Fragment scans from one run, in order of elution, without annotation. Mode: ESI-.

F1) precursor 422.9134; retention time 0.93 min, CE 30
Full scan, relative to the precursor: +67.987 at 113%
moderate [10 to 40%]: 286.9381 398.7701 112.9868 135.9445 120.0815
intense [over 40%]: 218.9503

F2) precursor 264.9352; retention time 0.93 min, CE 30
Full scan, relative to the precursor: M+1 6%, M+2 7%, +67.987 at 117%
intense [over 40%]: 112.9868 57.3027 82.0981 104.4560

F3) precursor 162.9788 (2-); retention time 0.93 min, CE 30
faint [up to 10%]: 294.7871 310.2325 96.4366 80.6711 206.3511
moderate [10 to 40%]: 79.9578 246.0015
intense [over 40%]: 162.9792

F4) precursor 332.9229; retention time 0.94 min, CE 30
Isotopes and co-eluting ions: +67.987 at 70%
intense [over 40%]: 112.9865 109.0804 109.3127 85.5845 60.8421 82.7953

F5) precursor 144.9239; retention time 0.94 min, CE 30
moderate [10 to 40%]: 113.1785 72.6186 49.2738
intense [over 40%]: 100.9341

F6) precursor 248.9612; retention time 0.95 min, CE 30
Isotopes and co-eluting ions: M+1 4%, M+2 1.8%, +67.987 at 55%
faint [up to 10%]: 191.0426 65.5070 81.3643 120.3603 54.4424
intense [over 40%]: 112.9861

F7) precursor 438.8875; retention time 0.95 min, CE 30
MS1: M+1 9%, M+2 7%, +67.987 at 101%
moderate [10 to 40%]: 385.2993 176.4937
intense [over 40%]: 218.9510

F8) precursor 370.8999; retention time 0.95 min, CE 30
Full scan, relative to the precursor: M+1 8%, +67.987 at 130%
moderate [10 to 40%]: 208.0153 224.1177 80.1053
intense [over 40%]: 218.9504 112.9860

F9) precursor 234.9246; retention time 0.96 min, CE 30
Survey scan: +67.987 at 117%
intense [over 40%]: 114.7480 54.2684 111.1129 67.3460

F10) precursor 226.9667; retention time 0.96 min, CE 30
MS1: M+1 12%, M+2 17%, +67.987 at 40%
intense [over 40%]: 158.9789 64.3272 118.1185 111.9983 79.3442

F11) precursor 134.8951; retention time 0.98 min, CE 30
faint [up to 10%]: 124.0329
intense [over 40%]: 134.8954

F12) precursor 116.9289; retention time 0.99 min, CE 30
faint [up to 10%]: 73.0298 99.9261
intense [over 40%]: 116.9290

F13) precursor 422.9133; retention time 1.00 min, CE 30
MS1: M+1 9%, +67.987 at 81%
moderate [10 to 40%]: 96.8262 233.9434
intense [over 40%]: 218.9515

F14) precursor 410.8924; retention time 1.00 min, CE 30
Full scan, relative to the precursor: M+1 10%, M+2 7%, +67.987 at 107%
intense [over 40%]: 190.9559 82.3339 72.3102 74.2726 76.3264 145.6163 80.8254 69.0109 69.3682 90.5836

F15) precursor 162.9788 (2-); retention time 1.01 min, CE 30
moderate [10 to 40%]: 223.2497 233.4247 82.6732 88.3930 255.2003
intense [over 40%]: 162.9790

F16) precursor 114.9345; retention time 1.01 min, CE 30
moderate [10 to 40%]: 44.9984 61.9376 66.8930 102.9894
intense [over 40%]: 114.9347

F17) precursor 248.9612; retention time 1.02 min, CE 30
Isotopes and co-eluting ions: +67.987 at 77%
moderate [10 to 40%]: 71.0508
intense [over 40%]: 112.9863 205.1011 152.8310

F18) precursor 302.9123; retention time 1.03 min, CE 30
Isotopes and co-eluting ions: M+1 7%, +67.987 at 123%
intense [over 40%]: 214.0081 87.9747 68.4949 135.2780 75.3174 257.3478 140.1115 83.4402

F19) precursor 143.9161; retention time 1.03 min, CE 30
moderate [10 to 40%]: 143.9164 111.9967 45.1895 47.3702
intense [over 40%]: 99.9261

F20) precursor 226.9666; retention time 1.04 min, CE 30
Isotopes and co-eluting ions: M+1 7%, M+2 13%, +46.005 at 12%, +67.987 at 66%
intense [over 40%]: 179.6508 126.0719 66.8105

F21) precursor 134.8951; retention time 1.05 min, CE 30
faint [up to 10%]: 49.0405 93.9612
intense [over 40%]: 134.8952

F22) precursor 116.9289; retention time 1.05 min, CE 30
faint [up to 10%]: 73.0298 99.9261
intense [over 40%]: 116.9289

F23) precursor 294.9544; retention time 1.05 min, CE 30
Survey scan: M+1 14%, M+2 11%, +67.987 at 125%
intense [over 40%]: 158.9794 119.9931 110.8604

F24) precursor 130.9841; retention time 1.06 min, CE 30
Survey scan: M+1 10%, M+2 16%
intense [over 40%]: 102.9891 52.8573 41.7560 95.2749 58.8007 63.1855

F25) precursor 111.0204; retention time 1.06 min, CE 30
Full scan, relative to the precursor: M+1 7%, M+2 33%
moderate [10 to 40%]: 100.0935 84.0679
intense [over 40%]: 111.0201 41.9988

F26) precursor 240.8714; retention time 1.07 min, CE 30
moderate [10 to 40%]: 59.3364 56.3628 51.0162 50.1839 72.8284 74.4826 70.1359
intense [over 40%]: 240.8719

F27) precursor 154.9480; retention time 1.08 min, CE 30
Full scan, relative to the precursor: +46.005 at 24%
intense [over 40%]: 154.9485 60.0101 50.1468 103.3098 114.7956

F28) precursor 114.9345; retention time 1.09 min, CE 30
moderate [10 to 40%]: 87.8127
intense [over 40%]: 114.9346

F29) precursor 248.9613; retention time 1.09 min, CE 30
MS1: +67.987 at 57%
intense [over 40%]: 56.7767 158.6466 85.0635 74.7379 136.0339

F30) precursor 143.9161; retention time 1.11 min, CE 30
moderate [10 to 40%]: 143.9166
intense [over 40%]: 99.9262

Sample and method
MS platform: Thermo Orbitrap Exploris 120
This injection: treatment: thermophilic isolate inoculated, 55 C for 48 hours; group: thermophile; method: negative ion mode; strain: isolate FR1; material: sterilized milk culture; chromatography: Reversed phase; ACQUITY UPLC HSS T3 (150 x 2.1mm,1.8um)
Dataset: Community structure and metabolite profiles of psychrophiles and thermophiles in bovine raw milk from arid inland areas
